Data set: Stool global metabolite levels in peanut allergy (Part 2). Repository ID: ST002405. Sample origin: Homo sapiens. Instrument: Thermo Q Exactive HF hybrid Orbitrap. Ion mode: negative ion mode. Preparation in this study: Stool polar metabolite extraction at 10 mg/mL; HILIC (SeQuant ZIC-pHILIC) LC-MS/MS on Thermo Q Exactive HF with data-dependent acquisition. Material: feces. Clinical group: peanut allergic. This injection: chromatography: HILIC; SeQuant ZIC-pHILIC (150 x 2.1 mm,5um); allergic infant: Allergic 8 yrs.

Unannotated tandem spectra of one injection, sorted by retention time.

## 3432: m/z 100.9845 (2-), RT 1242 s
54.131, 3%; 56.995, 100%; 58.941, 5%
60.992, 64%; 67.982, 5%; 68.000, 4%
68.025, 3%; 68.082, 4%; 70.844, 4%
70.864, 4%; 70.890, 4%; 73.836, 4%
73.912, 4%; 77.161, 4%; 80.629, 4%
84.337, 4%; 84.352, 4%; 88.241, 4%
97.097, 4%; 107.889, 5%

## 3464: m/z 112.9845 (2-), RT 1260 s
68.995, 100%; 112.984, 5%; 134.083, 2%

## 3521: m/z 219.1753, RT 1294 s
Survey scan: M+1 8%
67.981, 1%; 73.886, 1%; 73.891, 1%
73.954, 1%; 87.880, 1%; 102.005, 1%
102.013, 1%; 102.037, 1%; 107.874, 1%
133.065, 1%; 134.056, 1%; 138.971, 1%
219.176, 100%

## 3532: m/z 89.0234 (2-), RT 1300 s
53.749, 1%; 54.781, 1%; 58.935, 1%
59.012, 1%; 65.238, 1%; 65.365, 1%
67.989, 1%; 70.692, 1%; 70.708, 1%
71.012, 4%; 73.734, 1%; 73.870, 1%
73.914, 1%; 73.938, 1%; 73.979, 1%
77.098, 1%; 77.940, 1%; 80.620, 1%
84.230, 1%; 84.335, 1%; 86.361, 1%
87.007, 1%; 89.023, 100%; 101.676, 1%
107.313, 1%; 107.882, 1%

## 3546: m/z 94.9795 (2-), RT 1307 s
76.969, 100%; 94.980, 41%

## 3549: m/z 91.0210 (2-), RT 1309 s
59.966, 9%; 74.990, 100%; 75.961, 5%
91.021, 18%; 93.000, 68%

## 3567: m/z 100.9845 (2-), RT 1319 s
50.789, 3%; 56.995, 100%; 60.992, 52%
67.447, 3%; 70.706, 5%; 70.721, 4%
70.725, 6%; 70.782, 3%; 70.817, 4%
73.028, 4%; 73.763, 5%; 77.006, 7%
80.468, 6%; 84.231, 5%; 84.283, 5%

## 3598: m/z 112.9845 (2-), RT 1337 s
68.995, 100%; 112.985, 6%

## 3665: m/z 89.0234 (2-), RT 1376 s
59.013, 1%; 64.423, 1%; 64.991, 1%
67.586, 1%; 67.619, 1%; 67.623, 1%
70.290, 1%; 70.465, 1%; 70.469, 1%
70.488, 1%; 70.521, 1%; 70.706, 1%
71.012, 4%; 73.308, 1%; 73.490, 1%
73.495, 1%; 73.500, 1%; 73.519, 1%
76.725, 1%; 76.760, 1%; 76.847, 1%
80.168, 1%; 86.373, 1%; 87.007, 1%
89.023, 100%; 92.028, 1%; 96.238, 1%
96.571, 1%

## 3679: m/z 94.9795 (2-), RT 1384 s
76.969, 100%; 94.980, 46%

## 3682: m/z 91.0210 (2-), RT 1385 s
59.013, 2%; 59.966, 11%; 74.990, 100%
75.961, 4%; 91.021, 17%; 93.000, 72%

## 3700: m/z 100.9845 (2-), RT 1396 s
56.995, 100%; 60.992, 50%; 63.684, 3%
64.424, 4%; 70.407, 4%; 70.476, 3%
70.555, 3%; 70.569, 3%; 70.595, 3%
70.704, 4%; 70.708, 3%; 70.765, 3%
73.434, 3%; 73.503, 3%; 73.507, 4%
73.520, 4%; 73.607, 3%; 75.111, 3%
76.656, 3%; 76.751, 3%; 76.844, 4%
80.279, 4%; 86.375, 5%; 89.846, 3%
90.893, 3%; 96.236, 4%; 107.896, 4%

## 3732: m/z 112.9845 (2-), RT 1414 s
68.995, 100%; 112.985, 6%

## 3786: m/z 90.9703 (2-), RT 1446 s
59.013, 3%; 59.966, 12%; 74.990, 100%
75.961, 5%; 90.970, 9%; 93.000, 69%

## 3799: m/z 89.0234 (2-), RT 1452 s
54.129, 1%; 65.236, 1%; 67.778, 1%
67.946, 1%; 70.612, 1%; 70.631, 1%
70.636, 1%; 70.667, 1%; 70.696, 1%
70.849, 1%; 70.854, 1%; 71.012, 3%
73.669, 1%; 73.674, 1%; 73.765, 1%
73.855, 1%; 73.870, 1%; 76.901, 1%
76.907, 1%; 77.154, 1%; 77.946, 1%
80.429, 1%; 84.306, 1%; 86.366, 1%
87.007, 1%; 89.023, 100%; 96.227, 1%

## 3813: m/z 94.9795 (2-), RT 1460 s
58.971, 2%; 76.969, 100%; 94.980, 43%

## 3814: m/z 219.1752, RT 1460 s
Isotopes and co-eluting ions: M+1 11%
58.936, 1%; 70.935, 1%; 73.880, 1%
73.976, 1%; 74.073, 1%; 125.843, 1%
133.065, 1%; 134.043, 1%; 201.864, 1%
219.176, 100%

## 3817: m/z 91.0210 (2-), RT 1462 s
59.013, 2%; 59.966, 12%; 74.990, 100%
75.961, 5%; 91.021, 16%; 93.000, 69%

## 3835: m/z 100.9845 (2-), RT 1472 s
56.995, 100%; 60.992, 57%; 62.667, 3%
62.972, 3%; 70.677, 4%; 70.682, 5%
70.696, 4%; 70.747, 4%; 70.765, 4%
70.781, 3%; 73.028, 3%; 73.679, 3%
73.719, 4%; 73.734, 3%; 73.788, 6%
76.957, 5%; 76.972, 4%; 76.984, 3%
77.031, 5%; 77.035, 4%; 77.940, 4%
80.417, 4%; 80.447, 3%; 80.491, 3%
84.195, 4%; 92.408, 4%; 96.221, 4%
96.872, 4%

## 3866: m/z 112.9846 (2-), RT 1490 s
68.995, 100%; 112.985, 5%

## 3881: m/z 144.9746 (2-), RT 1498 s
56.995, 100%; 70.785, 26%; 70.789, 41%
70.793, 43%; 70.900, 26%; 73.849, 34%
73.863, 35%; 77.079, 30%; 77.105, 30%
80.571, 31%; 80.590, 34%; 80.652, 26%
84.276, 36%; 86.370, 31%; 88.460, 25%
96.232, 40%; 107.884, 40%; 134.072, 46%
156.376, 29%; 156.389, 33%

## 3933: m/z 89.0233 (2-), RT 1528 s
64.415, 1%; 64.876, 1%; 67.900, 1%
67.979, 1%; 70.746, 1%; 70.839, 1%
70.885, 1%; 71.012, 3%; 73.933, 1%
77.067, 1%; 77.135, 1%; 77.158, 1%
77.187, 1%; 87.008, 2%; 89.023, 100%
107.879, 1%

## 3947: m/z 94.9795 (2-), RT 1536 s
76.969, 100%; 94.980, 42%

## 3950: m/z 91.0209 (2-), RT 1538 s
59.013, 3%; 59.966, 12%; 74.990, 100%
75.961, 4%; 91.021, 15%; 93.000, 67%

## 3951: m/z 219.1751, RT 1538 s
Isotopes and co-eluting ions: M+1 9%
77.086, 1%; 107.870, 1%; 133.966, 1%
203.144, 1%; 219.176, 100%

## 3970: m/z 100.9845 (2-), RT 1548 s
56.995, 100%; 60.992, 52%; 86.370, 2%

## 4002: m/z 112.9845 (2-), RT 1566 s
68.995, 100%; 112.984, 4%

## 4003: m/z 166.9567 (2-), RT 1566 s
54.124, 3%; 56.994, 10%; 59.984, 10%
60.992, 33%; 64.412, 2%; 70.668, 3%
70.672, 2%; 70.694, 2%; 73.685, 2%
73.709, 2%; 76.947, 2%; 77.091, 3%
77.939, 3%; 80.213, 2%; 80.402, 2%
86.360, 3%; 107.875, 2%; 112.783, 3%
122.967, 100%; 133.906, 2%; 133.916, 3%
140.977, 20%; 156.190, 3%; 159.017, 2%
166.957, 42%; 184.533, 3%; 184.549, 2%
184.967, 13%

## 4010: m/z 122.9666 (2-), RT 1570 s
54.130, 19%; 56.995, 100%; 59.984, 35%
67.903, 22%; 70.844, 22%; 70.870, 24%
73.837, 25%; 73.915, 22%; 73.929, 20%
77.046, 28%; 77.069, 21%; 77.106, 25%
77.165, 36%; 77.180, 25%; 80.515, 19%
80.593, 22%; 80.635, 22%; 84.338, 20%
84.343, 22%; 86.370, 21%; 88.333, 20%
92.420, 21%; 92.566, 21%; 97.139, 22%
101.730, 25%; 107.207, 20%; 107.880, 22%
109.404, 19%

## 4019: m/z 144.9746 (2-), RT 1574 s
54.128, 16%; 56.995, 100%; 68.017, 17%
70.804, 13%; 70.883, 18%; 73.830, 17%
73.900, 20%; 73.928, 12%; 73.933, 15%
73.938, 13%; 73.985, 13%; 75.972, 13%
77.149, 22%; 77.184, 16%; 80.625, 13%
80.645, 14%; 80.650, 16%; 84.249, 16%
84.258, 15%; 84.360, 20%; 88.283, 16%
96.228, 17%; 107.885, 14%; 121.787, 13%
125.944, 11%; 134.103, 14%; 156.407, 15%
156.420, 19%

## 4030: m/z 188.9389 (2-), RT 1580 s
56.995, 30%; 59.984, 25%; 62.787, 1%
70.800, 1%; 70.950, 1%; 73.868, 1%
77.161, 1%; 77.433, 1%; 77.936, 1%
80.629, 1%; 80.706, 1%; 84.336, 1%
96.218, 1%; 102.157, 1%; 107.868, 1%
121.777, 1%; 156.426, 1%; 162.960, 2%
184.804, 1%; 188.939, 100%; 206.950, 18%

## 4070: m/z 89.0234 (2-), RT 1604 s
58.940, 1%; 70.704, 1%; 70.749, 1%
71.012, 3%; 73.725, 1%; 77.947, 1%
87.007, 2%; 89.023, 100%; 96.233, 1%
108.075, 1%

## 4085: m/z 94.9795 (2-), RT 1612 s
76.969, 100%; 94.980, 43%

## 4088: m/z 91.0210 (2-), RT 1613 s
59.966, 10%; 74.990, 100%; 75.961, 4%
91.021, 18%; 93.000, 65%

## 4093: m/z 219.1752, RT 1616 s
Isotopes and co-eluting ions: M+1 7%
70.920, 1%; 77.033, 1%; 77.945, 1%
77.949, 1%; 107.884, 1%; 133.065, 1%
134.116, 1%; 219.176, 100%

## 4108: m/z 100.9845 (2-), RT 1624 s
56.995, 100%; 60.992, 60%; 96.229, 2%
107.881, 3%

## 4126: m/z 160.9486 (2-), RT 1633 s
60.992, 100%; 72.969, 45%; 116.959, 21%
120.972, 2%; 160.948, 2%

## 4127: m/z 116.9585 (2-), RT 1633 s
54.130, 3%; 58.938, 3%; 60.992, 100%
70.900, 3%; 70.948, 3%; 70.953, 3%
70.962, 4%; 72.969, 30%; 73.028, 15%
73.954, 3%; 73.981, 4%; 74.036, 3%
77.205, 3%; 77.260, 4%; 77.267, 3%
77.271, 4%; 77.297, 3%; 77.948, 3%
84.367, 3%; 84.441, 3%; 84.460, 3%
86.367, 3%; 92.682, 3%; 102.245, 3%
107.886, 3%; 113.170, 3%; 121.789, 3%
134.079, 5%

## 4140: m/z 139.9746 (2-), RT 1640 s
64.419, 62%; 66.307, 50%; 70.702, 74%
70.832, 59%; 70.879, 63%; 70.964, 52%
73.976, 51%; 73.983, 60%; 73.988, 41%
74.006, 58%; 77.106, 57%; 77.116, 53%
77.122, 52%; 77.150, 57%; 77.235, 66%
77.240, 58%; 77.246, 57%; 84.327, 54%
84.437, 63%; 86.365, 63%; 88.406, 48%
96.229, 100%; 97.208, 53%; 97.251, 49%
101.709, 49%; 117.355, 46%; 134.078, 79%
156.386, 92%

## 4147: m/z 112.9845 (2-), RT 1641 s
68.995, 100%; 112.984, 4%

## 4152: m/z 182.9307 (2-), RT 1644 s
56.995, 18%; 59.984, 10%; 60.992, 56%
69.223, 2%; 70.222, 2%; 70.695, 3%
73.083, 2%; 73.165, 3%; 76.380, 3%
82.714, 3%; 82.798, 2%; 83.387, 3%
83.551, 2%; 134.372, 3%; 138.941, 100%
156.951, 17%; 182.931, 49%; 185.165, 3%
200.943, 7%

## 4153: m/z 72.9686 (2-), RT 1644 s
53.804, 63%; 60.372, 56%; 64.717, 62%
76.447, 77%; 76.485, 97%; 79.871, 83%
79.880, 72%; 83.499, 66%; 83.544, 59%
83.549, 98%; 83.559, 60%; 83.618, 62%
83.672, 59%; 86.363, 100%; 87.483, 68%
87.514, 62%

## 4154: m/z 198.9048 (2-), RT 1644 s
59.984, 3%; 60.992, 100%; 72.969, 5%
154.915, 51%; 172.926, 8%; 198.905, 24%

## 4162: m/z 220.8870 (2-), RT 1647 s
54.126, 1%; 56.995, 26%; 59.984, 29%
60.992, 1%; 67.843, 1%; 70.657, 1%
70.696, 1%; 70.758, 1%; 72.969, 9%
73.737, 1%; 76.979, 1%; 77.044, 1%
77.049, 1%; 77.075, 1%; 80.398, 1%
80.509, 1%; 84.133, 1%; 84.212, 1%
84.242, 1%; 86.361, 1%; 88.177, 1%
107.874, 1%; 120.972, 1%; 121.783, 1%
134.031, 1%; 159.060, 1%; 220.887, 100%
238.899, 1%

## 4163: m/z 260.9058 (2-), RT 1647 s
56.994, 3%; 59.984, 3%; 60.992, 100%
72.969, 35%; 116.959, 83%; 154.915, 57%
160.949, 31%; 172.925, 6%; 198.905, 41%
204.913, 29%; 216.914, 5%; 260.904, 2%

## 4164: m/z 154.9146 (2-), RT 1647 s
58.935, 10%; 59.984, 66%; 60.992, 8%
70.696, 8%; 72.969, 100%; 73.163, 8%
73.694, 7%; 75.872, 8%; 76.379, 11%
79.811, 9%; 83.473, 9%; 86.358, 10%
86.363, 8%; 86.923, 8%; 87.441, 11%
96.159, 9%; 96.196, 8%; 96.223, 12%
107.873, 12%; 119.019, 8%; 156.482, 8%
159.805, 7%

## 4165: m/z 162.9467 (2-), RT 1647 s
60.992, 100%; 61.987, 7%; 62.996, 7%
72.969, 8%; 74.967, 46%; 116.958, 2%
118.957, 22%; 162.947, 4%

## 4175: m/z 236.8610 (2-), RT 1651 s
59.984, 23%; 60.992, 6%; 72.969, 40%
98.948, 1%; 116.958, 1%; 130.938, 2%
236.861, 100%; 254.872, 1%

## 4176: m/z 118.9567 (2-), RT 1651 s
51.342, 3%; 54.128, 5%; 58.939, 4%
60.992, 100%; 69.454, 3%; 73.040, 3%
73.094, 4%; 73.103, 3%; 74.967, 24%
76.220, 3%; 76.310, 5%; 76.321, 4%
76.345, 4%; 77.948, 4%; 79.690, 4%
79.750, 5%; 83.409, 4%; 83.415, 5%
87.249, 3%; 87.339, 3%; 91.457, 4%
91.553, 5%; 91.560, 4%; 96.232, 4%
122.116, 3%; 131.703, 3%; 134.192, 4%
139.561, 3%

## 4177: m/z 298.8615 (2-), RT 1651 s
59.984, 10%; 60.992, 6%; 72.969, 12%
236.861, 100%

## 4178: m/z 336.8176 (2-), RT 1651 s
59.984, 11%; 72.969, 17%; 172.917, 5%
236.861, 100%; 292.828, 25%; 336.817, 19%
